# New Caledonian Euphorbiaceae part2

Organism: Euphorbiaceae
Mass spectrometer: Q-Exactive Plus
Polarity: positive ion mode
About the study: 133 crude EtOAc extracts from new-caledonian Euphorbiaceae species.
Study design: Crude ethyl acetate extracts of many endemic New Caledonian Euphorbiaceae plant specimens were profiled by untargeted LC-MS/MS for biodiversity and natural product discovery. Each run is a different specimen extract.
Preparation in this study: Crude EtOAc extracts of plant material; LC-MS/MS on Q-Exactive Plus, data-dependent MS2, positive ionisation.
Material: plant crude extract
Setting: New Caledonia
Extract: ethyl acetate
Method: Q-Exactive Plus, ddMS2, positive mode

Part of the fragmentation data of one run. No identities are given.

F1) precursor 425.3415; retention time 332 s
81.070 48
95.086 100
107.086 61
109.101 63
119.086 49
121.101 71
133.101 37
135.117 57
147.117 42
149.133 39
161.132 35
163.148 37
175.148 53
187.148 42
189.164 56
203.143 53
407.331 76
425.342 47

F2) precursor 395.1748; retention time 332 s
64.032 6
98.097 100
182.154 16
311.117 54
312.119 5

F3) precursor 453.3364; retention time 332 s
81.070 47
95.086 100
107.086 83
109.101 65
119.086 74
121.101 63
133.101 62
135.117 47
145.101 57
147.117 51
159.117 58
161.132 47
173.133 48
175.148 60
187.148 65
189.164 72
201.164 84
215.179 57

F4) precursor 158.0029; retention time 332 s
55.935 9
74.938 18
76.934 11
78.998 18
92.949 6
97.008 30
102.092 6
106.992 94
115.964 49
117.960 36
125.003 100
128.951 12
133.975 7
135.945 6
135.970 6

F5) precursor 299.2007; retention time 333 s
83.086 15
95.086 17
99.081 13
109.101 12
147.080 16
173.096 58
185.096 15
187.112 46
197.096 17
199.111 40
201.128 22
211.112 60
213.127 100
214.131 12
215.143 18
225.127 18
241.158 14
281.189 28

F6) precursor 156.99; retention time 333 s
74.938 29
78.998 8
92.948 10
97.008 14
106.992 44
115.964 100
125.003 49
133.975 17

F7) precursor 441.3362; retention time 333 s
67.055 10
69.070 11
81.070 66
83.086 9
95.086 100
107.086 16
109.101 37
119.085 10
121.101 19
123.117 37
133.101 10
135.117 12
137.132 97
138.136 10
147.116 10
149.132 9
189.164 12
441.334 47

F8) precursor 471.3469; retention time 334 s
81.070 9
93.070 7
95.086 13
107.086 18
109.102 7
119.086 7
121.101 12
133.101 9
135.117 8
147.117 7
149.132 7
161.133 7
163.148 100
164.151 9
187.148 9
189.163 6
191.143 8
201.163 9

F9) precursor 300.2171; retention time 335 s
57.071 21
67.055 33
69.071 28
79.055 22
81.070 62
83.086 27
93.070 34
95.086 89
104.071 20
107.086 43
109.101 36
121.101 100
135.117 42
137.132 46
149.096 29
177.164 82
187.149 27
205.160 32

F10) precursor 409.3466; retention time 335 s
81.070 67
85.065 65
95.086 100
107.086 57
109.101 61
119.086 42
121.101 62
123.117 55
133.101 56
135.117 56
137.133 37
147.117 56
149.132 62
161.133 43
163.148 41
175.148 38
187.148 45
203.179 43

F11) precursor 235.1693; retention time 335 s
57.071 34
95.086 2
123.044 2
179.107 46
180.110 3
235.169 100

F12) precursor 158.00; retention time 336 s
55.935 10
74.938 18
76.933 13
78.997 19
92.948 6
97.008 31
102.092 6
106.992 98
115.964 53
117.960 39
125.003 100
128.951 12
133.975 9
135.945 6
135.970 7
146.961 4

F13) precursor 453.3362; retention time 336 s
81.070 71
93.070 39
95.086 100
107.086 82
109.101 74
119.086 85
121.101 99
133.101 76
135.117 63
145.101 64
147.117 54
159.117 70
161.132 65
173.132 68
175.148 64
187.148 64
189.164 93
201.164 96

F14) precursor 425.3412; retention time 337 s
81.070 65
93.070 33
95.086 93
107.086 54
109.101 77
119.086 50
121.101 68
123.117 81
133.101 46
135.117 100
147.117 39
149.132 30
175.148 37
177.164 48
189.164 76
203.179 53
215.179 51
243.210 30

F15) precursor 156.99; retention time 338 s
74.938 30
78.998 8
92.949 9
97.008 13
106.992 41
115.964 100
125.003 42
133.975 17

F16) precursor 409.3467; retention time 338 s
81.070 46
95.086 100
105.070 33
107.086 58
109.101 49
119.086 38
121.101 49
133.101 35
135.117 36
147.117 42
149.132 59
161.132 31
163.148 39
175.148 39
177.164 38
187.148 55
189.164 42
203.179 34

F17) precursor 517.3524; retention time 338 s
81.070 14
95.086 22
107.086 17
119.086 26
121.101 20
133.101 13
145.101 18
147.117 16
159.117 13
161.132 12
163.075 22
173.133 100
175.149 24
187.148 15
191.143 14
201.127 37
215.144 13
233.154 51

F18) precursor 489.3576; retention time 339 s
81.070 17
95.086 24
107.086 23
109.102 17
119.086 19
121.101 22
133.101 23
147.117 25
175.148 19
177.055 28
177.164 18
187.148 25
189.164 22
201.164 49
205.158 50
347.259 18
443.352 100
444.356 28

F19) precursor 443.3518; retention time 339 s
81.070 44
95.086 100
107.086 66
109.101 68
119.086 49
121.101 74
123.117 44
133.101 55
135.117 59
147.117 61
149.133 60
161.133 48
175.148 55
187.148 41
189.164 45
203.179 45
205.159 53
443.355 43

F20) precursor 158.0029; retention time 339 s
55.935 10
74.938 22
76.934 13
78.998 17
92.949 7
94.944 5
97.008 30
102.092 7
106.992 96
115.964 60
117.960 44
125.003 100
128.951 12
133.975 9
135.945 6
135.970 8

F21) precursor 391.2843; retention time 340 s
57.071 13
71.086 16
81.070 12
95.086 25
107.086 10
109.101 13
119.086 14
121.101 8
133.101 11
135.117 8
145.101 17
149.023 100
149.132 19
159.117 36
163.148 15
187.148 32
201.164 8
213.164 26

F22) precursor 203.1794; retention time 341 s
55.055 7
69.070 11
81.070 17
84.960 19
91.055 8
93.070 11
95.086 39
105.070 32
107.086 26
109.102 35
119.086 36
121.101 15
133.101 100
134.105 7
147.117 60
161.132 26
175.148 14
203.179 89

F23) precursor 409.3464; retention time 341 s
81.070 28
95.086 76
107.086 54
109.101 39
119.086 26
121.101 56
133.101 33
135.117 23
147.117 29
149.132 61
161.132 21
163.148 39
175.148 38
177.164 76
187.148 39
189.164 30
203.179 100
205.159 71

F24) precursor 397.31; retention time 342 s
81.070 18
95.086 34
105.070 13
107.086 21
109.102 27
119.086 19
121.101 34
123.117 14
133.101 29
135.117 30
137.133 13
147.117 78
149.133 20
161.132 100
163.148 15
189.164 17
191.179 25
203.180 22

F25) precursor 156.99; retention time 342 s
74.938 30
78.998 8
92.948 9
97.008 12
106.992 38
115.964 100
125.003 41
133.975 16

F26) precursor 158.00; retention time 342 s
55.935 9
74.938 21
76.934 14
78.998 18
92.948 7
94.944 4
97.008 30
102.092 8
106.992 93
115.964 60
117.960 46
125.003 100
128.951 12
133.975 10
135.945 5
135.970 7

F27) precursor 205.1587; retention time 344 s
69.070 22
93.070 20
95.086 33
107.086 67
109.101 19
119.086 32
121.101 76
133.101 25
135.117 24
145.101 55
159.117 15
161.132 16
163.112 100
163.148 15
175.148 62
177.164 21
187.148 46
205.159 52

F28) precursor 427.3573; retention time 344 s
81.070 35
95.086 100
107.086 92
109.101 74
119.086 42
121.101 61
133.101 47
135.117 44
147.117 44
149.133 42
161.133 45
163.148 37
175.148 41
177.164 40
187.148 30
189.164 30
203.180 85
205.159 38

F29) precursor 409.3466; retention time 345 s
81.070 20
93.070 16
95.086 78
107.086 100
109.102 51
119.086 21
121.101 51
133.101 26
135.117 26
147.117 18
149.133 27
163.148 18
175.148 37
177.164 83
187.148 28
189.164 20
203.180 34
205.159 100

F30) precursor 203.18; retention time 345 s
64.023 7
69.071 11
81.070 19
84.960 20
91.055 9
93.070 9
95.086 52
105.070 32
107.086 29
109.102 38
119.086 46
121.101 19
133.101 91
135.117 6
147.117 72
161.133 33
175.148 11
203.180 100

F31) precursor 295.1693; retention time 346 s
55.055 50
57.071 48
67.055 64
69.070 73
79.055 44
81.070 92
83.086 52
93.070 80
95.086 100
107.086 78
109.101 63
111.081 56
119.086 48
121.101 52
133.101 50
157.101 56
195.117 54
295.169 76

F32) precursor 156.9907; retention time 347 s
74.938 29
78.998 6
92.949 10
97.008 10
106.992 30
115.964 100
125.003 33
133.975 17

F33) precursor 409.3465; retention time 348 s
81.070 27
95.086 72
105.070 18
107.086 55
109.102 41
121.101 53
133.101 27
135.117 24
147.117 28
149.133 55
161.132 19
163.148 39
175.148 38
177.164 74
187.148 25
189.164 30
203.180 100
205.159 61

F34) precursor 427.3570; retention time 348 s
81.070 41
95.086 100
107.086 60
109.101 65
119.086 45
121.101 68
133.101 42
135.117 52
147.117 52
149.132 55
161.132 54
163.148 47
175.148 75
177.164 52
189.164 64
190.171 49
191.179 35
203.179 89

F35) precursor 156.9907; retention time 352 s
74.938 29
78.998 6
92.949 10
97.008 9
106.992 28
115.964 100
125.003 30
133.975 17

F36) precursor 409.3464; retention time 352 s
81.070 25
95.086 77
107.086 100
109.101 48
119.086 22
121.101 49
133.101 29
135.117 27
147.117 20
149.132 33
161.132 18
163.148 21
175.148 36
177.164 78
187.148 29
189.164 22
203.179 39
205.159 83

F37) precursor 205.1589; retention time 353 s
69.071 25
93.070 22
95.086 41
107.086 73
109.102 21
119.086 41
121.102 85
131.086 21
133.101 35
135.117 27
145.101 77
149.133 16
159.117 18
163.112 88
175.148 100
177.164 39
187.148 58
205.159 65

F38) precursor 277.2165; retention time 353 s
55.055 16
67.055 28
69.071 21
79.055 49
81.070 43
83.086 15
93.070 100
95.086 27
105.070 15
107.086 60
119.086 19
121.101 38
133.101 14
135.117 40
147.117 15
149.133 23
235.169 28
277.216 18

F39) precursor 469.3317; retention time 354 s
93.070 25
95.086 53
107.086 45
109.102 37
119.086 36
121.102 39
133.102 32
135.117 53
147.117 27
149.133 32
161.133 38
163.148 57
173.133 29
175.148 34
405.316 28
423.327 40
451.321 28
469.333 100

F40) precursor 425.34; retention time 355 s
81.070 51
95.086 100
107.086 64
109.102 78
119.086 37
121.101 78
123.117 40
133.101 46
135.117 56
147.117 40
159.117 32
161.132 42
173.133 33
175.148 40
177.164 31
189.164 39
201.164 33
203.143 32

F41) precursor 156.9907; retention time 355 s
74.938 30
78.998 6
92.948 10
97.008 9
106.992 29
115.964 100
125.003 29
133.975 16

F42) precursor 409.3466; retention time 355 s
81.070 38
95.086 94
107.086 100
109.101 55
119.086 35
121.101 60
133.101 32
135.117 45
147.117 30
149.132 45
161.133 52
163.148 26
175.148 41
177.164 75
191.179 30
201.164 27
203.180 33
205.159 63

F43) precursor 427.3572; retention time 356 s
81.070 45
95.086 81
107.086 55
109.101 54
119.086 41
121.101 51
133.101 35
135.117 67
147.117 47
149.133 46
161.133 40
163.148 50
187.148 40
189.164 85
205.159 100
207.174 79
331.263 52
427.357 78

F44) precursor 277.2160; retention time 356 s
55.055 36
67.055 80
69.071 75
79.055 68
81.034 80
81.070 90
91.055 30
93.070 100
95.050 71
95.086 44
105.070 37
107.086 59
109.101 29
119.086 33
133.101 36
151.112 41
165.127 31
277.216 52

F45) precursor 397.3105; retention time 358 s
81.070 27
95.086 44
98.097 18
105.070 15
107.086 23
109.101 34
119.086 21
121.101 37
123.117 19
133.101 34
135.117 34
137.133 23
147.117 97
149.132 25
161.133 100
189.164 19
191.180 23
203.180 22

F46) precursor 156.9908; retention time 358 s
74.938 30
78.998 5
92.948 9
97.008 8
106.992 27
115.964 100
125.003 28
133.975 16

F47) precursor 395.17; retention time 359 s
64.089 8
98.097 100
182.154 16
311.117 50
312.120 4

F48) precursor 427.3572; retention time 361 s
81.070 74
95.086 100
107.086 36
109.101 50
119.086 37
121.101 49
123.117 33
133.101 39
135.117 39
137.132 54
147.117 31
149.132 45
161.132 37
163.148 32
189.164 44
205.159 32
309.278 35
427.356 31

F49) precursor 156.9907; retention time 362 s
74.938 31
78.998 4
92.949 9
97.008 8
106.992 24
115.964 100
125.003 26
133.975 17

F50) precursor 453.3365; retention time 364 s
81.070 23
95.086 50
107.086 31
109.101 33
119.086 24
121.101 25
123.117 26
133.101 24
135.117 28
147.117 24
149.132 25
163.148 53
211.112 28
253.195 28
271.205 100
281.190 58
425.342 38
453.339 26

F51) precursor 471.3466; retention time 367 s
81.070 27
95.086 46
107.086 40
109.101 30
119.086 17
121.102 27
123.117 16
133.101 23
135.117 28
137.060 55
147.117 17
149.133 19
161.133 17
163.148 100
175.149 20
187.148 18
189.164 21
471.344 16

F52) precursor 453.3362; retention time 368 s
64.097 33
81.070 44
95.086 100
107.086 47
109.101 59
119.086 34
121.101 43
123.117 29
133.101 43
135.117 47
147.117 50
149.132 46
161.132 30
163.148 29
201.164 25
221.190 64
271.205 41
453.337 45

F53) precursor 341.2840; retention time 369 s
81.070 53
95.086 100
107.086 58
109.101 63
119.086 53
121.101 64
135.117 47
145.101 51
147.117 46
159.117 61
161.132 72
173.132 70
175.148 46
187.148 59
201.164 43
283.268 52
323.274 48
341.284 76

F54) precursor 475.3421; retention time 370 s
69.070 13
81.070 15
93.070 17
95.086 40
105.070 13
107.085 26
109.102 22
119.086 24
121.101 84
123.117 20
133.101 18
135.117 46
145.101 12
147.117 12
163.148 100
175.148 31
189.164 22
193.158 20

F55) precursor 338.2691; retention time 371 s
67.055 25
69.070 23
81.070 44
93.070 23
95.086 31
97.101 19
109.101 19
121.101 33
128.143 18
139.112 46
261.220 21
278.247 22
292.263 16
296.258 100
297.261 14
310.274 45
320.259 16
338.267 29

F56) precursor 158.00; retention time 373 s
55.935 5
74.938 37
76.933 22
78.998 12
92.948 12
94.944 7
97.008 20
102.092 11
106.992 63
115.964 100
116.960 5
117.960 72
125.003 66
128.951 7
133.975 18
135.970 12

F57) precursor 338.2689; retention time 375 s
60.045 8
67.055 15
69.070 10
71.086 7
81.070 20
95.086 21
97.101 7
109.102 11
121.101 10
135.117 7
140.107 13
142.159 8
207.099 8
261.222 13
278.247 29
296.258 100
297.261 10
338.267 8

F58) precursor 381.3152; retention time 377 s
81.070 81
93.070 48
95.086 100
107.086 61
109.101 61
119.086 48
121.101 58
123.117 42
133.101 78
135.117 49
145.101 47
147.117 54
159.117 59
161.132 64
173.132 57
187.148 47
363.305 39
381.315 56

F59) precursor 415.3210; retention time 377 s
55.055 43
67.055 48
79.055 45
81.070 88
93.070 62
95.086 100
105.070 57
107.086 83
109.101 51
119.086 45
121.101 65
123.117 39
133.101 54
135.117 57
147.117 45
161.132 38
175.148 34
191.179 40

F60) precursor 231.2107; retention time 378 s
69.070 17
81.070 29
93.070 17
95.086 60
105.070 13
107.086 37
109.101 57
119.086 13
121.101 56
123.117 52
133.101 16
135.117 58
147.117 27
149.132 38
161.132 42
175.148 44
189.164 24
231.211 100
